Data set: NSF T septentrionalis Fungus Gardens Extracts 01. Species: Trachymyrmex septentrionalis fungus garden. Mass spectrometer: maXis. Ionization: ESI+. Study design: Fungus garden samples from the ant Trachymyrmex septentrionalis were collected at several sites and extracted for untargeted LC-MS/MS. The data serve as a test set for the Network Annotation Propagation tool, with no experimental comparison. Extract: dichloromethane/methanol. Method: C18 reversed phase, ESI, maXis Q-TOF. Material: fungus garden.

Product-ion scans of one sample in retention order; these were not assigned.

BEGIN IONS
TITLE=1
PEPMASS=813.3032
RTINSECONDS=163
167.077 14
221.006 13
263.140 12
270.152 11
276.079 11
311.115 38
325.118 16
329.139 12
351.100 40
369.115 20
371.118 11
377.124 15
378.081 15
403.058 12
407.179 14
409.123 16
409.199 20
411.193 12
429.137 100
483.140 20
519.052 12
521.496 12
END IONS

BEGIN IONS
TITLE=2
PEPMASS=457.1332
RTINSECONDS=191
177.057 12
190.068 12
203.135 12
209.126 12
213.036 28
213.076 11
222.123 15
223.031 13
231.048 100
244.168 13
257.074 16
261.181 17
266.136 10
314.125 10
317.119 10
326.947 11
371.137 12
397.108 16
397.134 15
446.063 11
455.162 11
457.138 10
END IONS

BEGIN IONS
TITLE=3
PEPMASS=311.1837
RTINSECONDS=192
183.118 22
189.129 9
203.061 6
207.143 11
209.072 8
215.107 17
217.061 9
217.118 8
223.099 10
233.074 8
249.108 8
252.134 17
255.046 11
264.117 5
273.147 7
273.992 10
285.104 12
293.180 9
297.134 7
309.135 9
309.160 11
311.184 100
END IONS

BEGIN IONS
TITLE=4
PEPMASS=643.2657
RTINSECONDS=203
195.102 10
207.096 100
237.124 11
325.161 10
333.095 11
333.133 92
336.146 12
337.159 22
340.117 10
369.152 10
371.152 12
383.160 11
388.651 17
445.068 10
470.079 10
471.156 10
487.594 11
490.995 11
513.257 12
524.596 10
593.540 13
618.162 10
END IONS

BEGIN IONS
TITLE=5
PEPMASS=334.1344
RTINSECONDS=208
177.090 12
191.019 14
200.984 13
203.106 13
207.101 100
208.098 12
209.100 20
218.973 12
223.990 14
225.071 13
226.998 13
229.105 11
240.053 21
246.109 18
270.091 16
275.047 14
284.117 14
290.922 11
299.168 16
299.193 12
304.190 14
319.185 15
END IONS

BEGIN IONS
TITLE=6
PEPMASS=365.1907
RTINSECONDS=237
174.049 11
178.115 12
191.112 13
193.090 11
205.087 11
213.047 8
213.123 12
221.114 11
223.070 9
225.039 9
245.117 9
249.167 9
258.034 10
258.149 14
270.021 10
271.201 9
284.308 12
301.016 10
303.186 17
347.140 18
363.182 16
365.190 100
END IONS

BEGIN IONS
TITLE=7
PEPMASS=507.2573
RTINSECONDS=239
206.127 9
207.066 9
213.107 10
256.038 9
261.177 9
274.155 9
277.072 11
281.092 8
287.055 100
288.052 14
303.114 14
312.058 9
315.201 11
331.202 11
353.204 9
418.285 11
433.485 15
445.225 9
491.344 9
505.107 13
505.238 10
505.351 11
END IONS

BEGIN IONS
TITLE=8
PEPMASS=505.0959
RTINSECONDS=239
188.122 12
201.177 12
227.141 10
233.131 9
245.122 10
255.104 11
263.175 9
265.101 11
267.159 9
287.056 100
288.057 47
299.125 16
301.175 9
301.195 9
329.191 9
363.179 9
373.123 10
425.061 9
449.184 9
487.196 16
487.245 10
503.225 15
END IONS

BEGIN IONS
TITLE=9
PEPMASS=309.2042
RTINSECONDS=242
171.043 15
173.096 12
178.082 15
179.067 5
180.056 5
181.126 20
186.059 17
187.139 14
209.131 15
218.050 14
247.024 11
247.165 13
250.024 17
250.074 5
255.141 11
275.076 11
289.111 11
309.204 100
END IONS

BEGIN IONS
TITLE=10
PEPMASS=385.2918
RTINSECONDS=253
173.101 14
182.998 17
197.160 12
209.154 12
211.082 12
244.136 11
246.155 14
260.961 14
269.189 14
270.079 15
275.192 11
286.026 13
304.209 13
306.197 11
312.158 13
321.248 16
322.022 16
337.279 11
355.151 14
381.051 12
383.335 14
385.292 100
END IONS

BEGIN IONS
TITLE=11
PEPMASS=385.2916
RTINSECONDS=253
174.041 8
176.077 7
185.129 7
206.115 15
209.092 8
211.067 11
221.121 9
227.137 9
233.054 10
257.155 7
265.146 10
278.071 10
281.062 8
285.153 7
307.157 8
316.035 10
317.171 10
329.206 7
350.067 9
359.085 7
376.976 10
385.293 100
END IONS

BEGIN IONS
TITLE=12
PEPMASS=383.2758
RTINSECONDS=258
205.117 13
210.122 11
210.999 18
211.113 11
226.109 15
227.104 12
227.179 17
229.118 16
243.067 17
243.107 23
259.173 18
292.156 11
295.069 14
315.673 14
317.223 23
319.176 20
320.206 12
336.229 12
355.213 18
363.173 19
365.259 12
383.276 100
END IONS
